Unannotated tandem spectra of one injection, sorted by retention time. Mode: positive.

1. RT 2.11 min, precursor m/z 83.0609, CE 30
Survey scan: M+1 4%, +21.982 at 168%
mz = { 83.061,56.050 };
height = { 100.0,3.2 };

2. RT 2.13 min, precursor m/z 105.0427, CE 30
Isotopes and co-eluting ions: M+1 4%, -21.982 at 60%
mz = { 61.085,59.069,61.943,60.082,78.098,69.937,68.944 };
height = { 100.0,87.9,60.2,55.5,55.2,52.9,52.6 };

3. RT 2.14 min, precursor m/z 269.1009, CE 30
mz = { 136.062,137.065,137.059 };
height = { 100.0,96.4,33.6 };

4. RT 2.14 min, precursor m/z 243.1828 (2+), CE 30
mz = { 102.092,302.196,123.117,243.183,62.061,424.305,303.199,81.071,128.107,103.095,184.170,425.309,124.120,84.081,95.086 };
height = { 100.0,67.1,36.2,26.8,15.3,12.3,6.5,6.0,4.1,2.8,2.4,2.1,1.7,1.3,1.2 };

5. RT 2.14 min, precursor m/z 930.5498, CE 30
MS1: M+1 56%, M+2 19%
mz = { 136.062,268.104 };
height = { 100.0,25.4 };

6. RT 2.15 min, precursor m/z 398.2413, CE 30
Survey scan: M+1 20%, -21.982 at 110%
mz = { 398.241,398.435 };
height = { 100.0,1.3 };

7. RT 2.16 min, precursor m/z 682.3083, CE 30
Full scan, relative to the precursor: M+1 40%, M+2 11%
mz = { 136.062,268.104,119.086 };
height = { 100.0,24.1,2.2 };

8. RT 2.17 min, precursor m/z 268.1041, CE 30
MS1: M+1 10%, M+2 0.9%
mz = { 136.062,268.104 };
height = { 100.0,2.3 };

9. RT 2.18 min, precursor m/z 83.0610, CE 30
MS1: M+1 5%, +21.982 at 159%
mz = { 83.061,56.050 };
height = { 100.0,3.4 };

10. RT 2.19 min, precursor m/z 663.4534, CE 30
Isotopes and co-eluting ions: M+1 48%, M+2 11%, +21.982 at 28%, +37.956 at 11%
mz = { 495.266,439.203,551.329,383.141,57.071,607.390 };
height = { 100.0,42.4,14.5,8.3,2.2,1.0 };

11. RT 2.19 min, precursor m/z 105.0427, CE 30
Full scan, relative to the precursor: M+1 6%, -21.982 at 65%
mz = { 61.085,60.082,51.031 };
height = { 100.0,68.3,44.7 };

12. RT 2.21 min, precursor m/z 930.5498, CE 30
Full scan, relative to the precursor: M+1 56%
mz = { 136.062,268.104 };
height = { 100.0,24.0 };

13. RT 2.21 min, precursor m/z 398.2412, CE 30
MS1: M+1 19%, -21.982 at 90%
mz = { 398.242,398.435 };
height = { 100.0,1.0 };

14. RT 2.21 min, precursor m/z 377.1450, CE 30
mz = { 243.088,303.190,377.145,294.189,359.252,293.205,302.186,293.186,57.071,209.128,210.132,359.135,99.044,292.202,57.034,89.060 };
height = { 100.0,71.3,58.0,40.8,18.6,16.9,16.8,12.9,11.8,10.8,9.7,7.7,7.2,5.7,4.6,4.1 };

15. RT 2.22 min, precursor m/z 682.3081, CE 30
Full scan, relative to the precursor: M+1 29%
mz = { 136.062,268.104,119.086 };
height = { 100.0,23.6,2.0 };

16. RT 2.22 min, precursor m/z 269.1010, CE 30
mz = { 136.062,137.065,137.059 };
height = { 100.0,92.9,31.7 };

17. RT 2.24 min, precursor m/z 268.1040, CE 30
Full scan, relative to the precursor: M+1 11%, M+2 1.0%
mz = { 136.062,268.104 };
height = { 100.0,2.6 };

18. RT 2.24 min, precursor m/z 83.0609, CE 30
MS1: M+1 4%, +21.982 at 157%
mz = { 83.061,56.050 };
height = { 100.0,3.4 };

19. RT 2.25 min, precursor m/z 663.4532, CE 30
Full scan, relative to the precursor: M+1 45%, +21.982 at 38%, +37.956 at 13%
mz = { 495.266,439.203,551.329,383.141,57.071 };
height = { 100.0,41.0,13.4,8.7,2.2 };

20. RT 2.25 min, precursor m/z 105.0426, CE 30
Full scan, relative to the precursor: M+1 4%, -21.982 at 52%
mz = { 61.085,91.970,76.012,60.082 };
height = { 100.0,44.1,42.1,37.3 };

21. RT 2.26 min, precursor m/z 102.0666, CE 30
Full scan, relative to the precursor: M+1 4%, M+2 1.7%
mz = { 59.074,58.066,82.955 };
height = { 100.0,74.1,35.7 };

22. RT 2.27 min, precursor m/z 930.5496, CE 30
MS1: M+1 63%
mz = { 136.062,268.104 };
height = { 100.0,22.1 };

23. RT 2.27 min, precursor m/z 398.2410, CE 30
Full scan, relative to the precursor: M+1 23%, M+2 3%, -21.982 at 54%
mz = { 398.242,398.435 };
height = { 100.0,0.5 };

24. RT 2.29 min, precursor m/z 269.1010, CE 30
mz = { 136.062,137.065,137.059 };
height = { 100.0,95.0,33.2 };

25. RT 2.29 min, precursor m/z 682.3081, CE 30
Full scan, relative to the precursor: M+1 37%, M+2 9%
mz = { 136.062,268.104,119.086 };
height = { 100.0,21.5,2.3 };

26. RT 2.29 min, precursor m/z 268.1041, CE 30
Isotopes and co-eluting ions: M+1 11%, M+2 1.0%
mz = { 136.062,268.104 };
height = { 100.0,2.6 };

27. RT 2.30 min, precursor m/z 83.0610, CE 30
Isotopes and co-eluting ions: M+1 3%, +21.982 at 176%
mz = { 83.061,56.050 };
height = { 100.0,2.6 };

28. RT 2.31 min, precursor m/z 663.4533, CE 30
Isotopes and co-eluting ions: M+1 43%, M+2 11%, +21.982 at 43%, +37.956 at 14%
mz = { 495.266,439.203,551.329,383.141,57.071 };
height = { 100.0,41.0,14.1,7.7,3.1 };

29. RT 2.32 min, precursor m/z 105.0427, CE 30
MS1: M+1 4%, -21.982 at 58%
mz = { 61.085,60.082,97.011,93.045,89.985 };
height = { 100.0,50.9,50.2,47.7,45.9 };

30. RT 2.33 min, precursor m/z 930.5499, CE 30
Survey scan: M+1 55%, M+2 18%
mz = { 136.062,268.104 };
height = { 100.0,23.6 };

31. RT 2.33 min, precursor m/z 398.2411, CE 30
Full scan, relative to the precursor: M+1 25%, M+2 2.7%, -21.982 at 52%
mz = { 398.242 };
height = { 100.0 };

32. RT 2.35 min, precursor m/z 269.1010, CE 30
mz = { 136.062,137.065,137.059 };
height = { 100.0,95.5,32.5 };

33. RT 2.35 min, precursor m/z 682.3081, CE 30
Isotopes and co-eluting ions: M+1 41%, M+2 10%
mz = { 136.062,268.104,119.086 };
height = { 100.0,23.5,2.3 };

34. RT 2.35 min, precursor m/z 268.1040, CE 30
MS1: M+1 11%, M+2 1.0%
mz = { 136.062,268.104 };
height = { 100.0,2.8 };

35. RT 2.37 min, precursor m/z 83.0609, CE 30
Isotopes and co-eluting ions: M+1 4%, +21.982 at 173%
mz = { 83.061,56.050 };
height = { 100.0,3.6 };

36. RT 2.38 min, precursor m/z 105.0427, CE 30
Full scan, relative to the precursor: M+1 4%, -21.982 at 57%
mz = { 61.085,80.119,73.153,51.813,54.401 };
height = { 100.0,70.8,61.7,59.9,57.9 };

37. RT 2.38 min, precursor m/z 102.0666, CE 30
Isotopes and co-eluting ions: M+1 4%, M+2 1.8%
mz = { 59.074,58.066,61.040,60.056,54.988,75.886,86.066 };
height = { 100.0,73.9,53.8,39.8,35.2,33.0,32.1 };

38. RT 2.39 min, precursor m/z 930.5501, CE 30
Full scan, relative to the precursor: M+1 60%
mz = { 136.062,268.104 };
height = { 100.0,23.1 };

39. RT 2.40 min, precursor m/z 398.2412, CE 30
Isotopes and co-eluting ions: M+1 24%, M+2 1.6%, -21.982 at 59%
mz = { 398.242 };
height = { 100.0 };

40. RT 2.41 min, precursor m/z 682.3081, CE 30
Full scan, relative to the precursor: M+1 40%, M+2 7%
mz = { 136.062,268.104,119.086 };
height = { 100.0,22.7,2.3 };

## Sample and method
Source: Mus musculus
MS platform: Thermo Q Exactive HF-X Orbitrap
Method: HILIC positive mode
Material: Liver
Extract: acetonitrile/methanol/water 4/4/2
Genotype: hepatic Pptc7 knockout
Treatment: fasting 18 h
Sample: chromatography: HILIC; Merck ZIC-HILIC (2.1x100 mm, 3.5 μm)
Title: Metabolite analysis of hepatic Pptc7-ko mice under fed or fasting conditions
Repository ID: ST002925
